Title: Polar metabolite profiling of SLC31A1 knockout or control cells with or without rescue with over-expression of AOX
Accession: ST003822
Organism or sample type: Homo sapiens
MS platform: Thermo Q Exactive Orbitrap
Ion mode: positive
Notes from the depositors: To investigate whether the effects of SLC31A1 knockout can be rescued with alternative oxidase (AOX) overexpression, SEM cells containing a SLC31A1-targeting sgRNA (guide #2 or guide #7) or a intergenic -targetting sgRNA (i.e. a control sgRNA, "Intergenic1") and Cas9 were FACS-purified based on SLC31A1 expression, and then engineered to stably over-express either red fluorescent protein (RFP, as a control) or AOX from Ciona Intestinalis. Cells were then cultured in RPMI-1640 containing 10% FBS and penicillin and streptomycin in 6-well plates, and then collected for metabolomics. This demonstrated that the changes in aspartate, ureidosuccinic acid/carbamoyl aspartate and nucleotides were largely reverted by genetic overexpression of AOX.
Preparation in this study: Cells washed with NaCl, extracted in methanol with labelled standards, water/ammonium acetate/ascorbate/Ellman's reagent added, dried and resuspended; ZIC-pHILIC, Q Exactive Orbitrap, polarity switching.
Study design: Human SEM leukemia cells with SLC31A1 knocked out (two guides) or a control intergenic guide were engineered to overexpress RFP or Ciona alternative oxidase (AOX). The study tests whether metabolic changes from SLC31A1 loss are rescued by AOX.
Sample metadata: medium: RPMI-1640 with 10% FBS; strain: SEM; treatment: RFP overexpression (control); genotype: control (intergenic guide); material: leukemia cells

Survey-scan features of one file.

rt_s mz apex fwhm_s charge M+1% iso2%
236 168.089 2.4e4 19 - - -
237 157.097 3.2e5 22 - - -
237 257.091 1.0e5 53 - - -
237 90.218 3.3e4 21 - - -
237 256.965 3.3e4 21 - - -
237 172.097 3.2e4 27 - - -
237 169.061 3.0e4 19 - - -
237 350.985 2.7e4 12 - - -
238 259.081 2.2e5 59 - - -
238 257.089 8.9e4 47 - - -
238 844.941 4.8e4 40 - - -
238 384.294 3.6e4 9 - - -
238 256.969 3.5e4 24 - - -
238 205.090 2.8e4 18 - - -
238 178.036 2.6e4 41 - - -
240 202.071 6.9e4 27 - - -
240 809.894 3.2e4 7 - - -
240 445.050 2.9e4 12 - - -
240 167.034 2.7e4 37 - - -
240 303.070 2.5e4 7 - - -
241 215.103 1.1e5 73 - - -
241 810.002 1.1e5 22 - - -
241 131.053 3.0e4 12 - - -
241 155.107 2.9e4 18 - - -
241 327.118 2.8e4 10 - - -
241 536.167 2.7e4 67 - - -
244 262.201 3.9e4 21 - - -
244 492.985 2.8e4 41 - - -
244 240.152 2.6e4 12 - - -
244 167.154 2.6e4 10 - - -
244 287.095 2.5e4 19 - - -
244 186.149 2.3e4 15 - - -
246 158.190 4.8e4 34 - - -
246 403.304 3.4e4 67 - - -
246 187.096 3.1e4 19 - - -
246 156.102 2.8e4 22 - - -
246 110.060 2.5e4 24 - - -
247 428.949 3.7e4 6 - - -
247 126.074 2.6e4 13 - - -
247 403.004 2.6e4 24 - - -
247 169.086 2.3e4 16 - - -
249 278.087 3.7e4 43 - - -
249 184.108 3.1e4 22 - - -
250 286.092 1.6e5 27 - - -
250 115.070 3.7e4 15 - - -
250 347.108 3.4e4 34 - - -
252 306.081 3.8e4 27 - - -
252 222.122 2.8e4 19 - - -
252 308.097 2.7e4 9 - - -
252 113.023 2.5e4 16 - - -
252 248.113 2.3e4 13 - - -
253 218.139 9.1e4 25 - - -
253 246.097 4.8e4 43 - - -
253 128.034 4.4e4 19 - - -
253 72.044 2.6e4 27 - - -
255 287.087 4.3e4 44 - - -
255 90.217 3.8e4 87 - - -
255 160.097 3.1e4 78 - - -
255 449.980 2.5e4 10 - - -
255 181.122 2.5e4 28 - - -
256 576.003 4.2e4 37 - - -
256 287.124 3.2e4 46 - - -
256 681.476 2.5e4 27 - - -
258 274.092 5.3e4 40 - - -
258 791.556 3.2e4 37 - - -
258 188.055 2.7e4 44 - - -
259 89.995 1.6e5 13 - - -
259 115.087 4.1e4 10 - - -
259 277.200 2.9e4 40 - - -
261 245.065 3.9e4 24 - - -
261 256.082 3.9e4 30 - - -
262 222.097 2.0e5 6 - - -
262 319.019 1.0e5 52 - - -
262 210.043 4.2e4 49 - - -
262 301.102 4.0e4 101 - - -
262 90.547 3.8e4 9 - - -
262 174.057 3.5e4 12 - - -
262 335.015 2.8e4 12 - - -
262 233.113 2.6e4 10 - - -
262 838.622 2.6e4 13 - - -
264 413.785 7.3e4 16 - - -
264 251.047 3.4e4 47 - - -
265 158.118 1.2e5 19 - - -
265 380.963 5.7e4 56 - - -
265 836.605 3.6e4 38 - - -
265 811.054 3.0e4 24 - - -
265 339.025 2.8e4 18 - - -
265 336.109 2.8e4 10 - - -
265 203.062 2.5e4 34 - - -
267 187.181 1.5e5 15 - - -
267 89.995 1.3e5 9 - - -
267 414.230 6.7e4 46 - - -
267 212.103 5.3e4 18 - - -
267 294.227 3.5e4 111 - - -
267 90.055 3.3e4 33 - - -
267 766.530 3.1e4 44 - - -
267 230.113 3.0e4 21 - - -
268 150.027 4.3e4 132 - - -
268 904.585 4.2e4 44 - - -
268 750.534 2.4e4 16 - - -
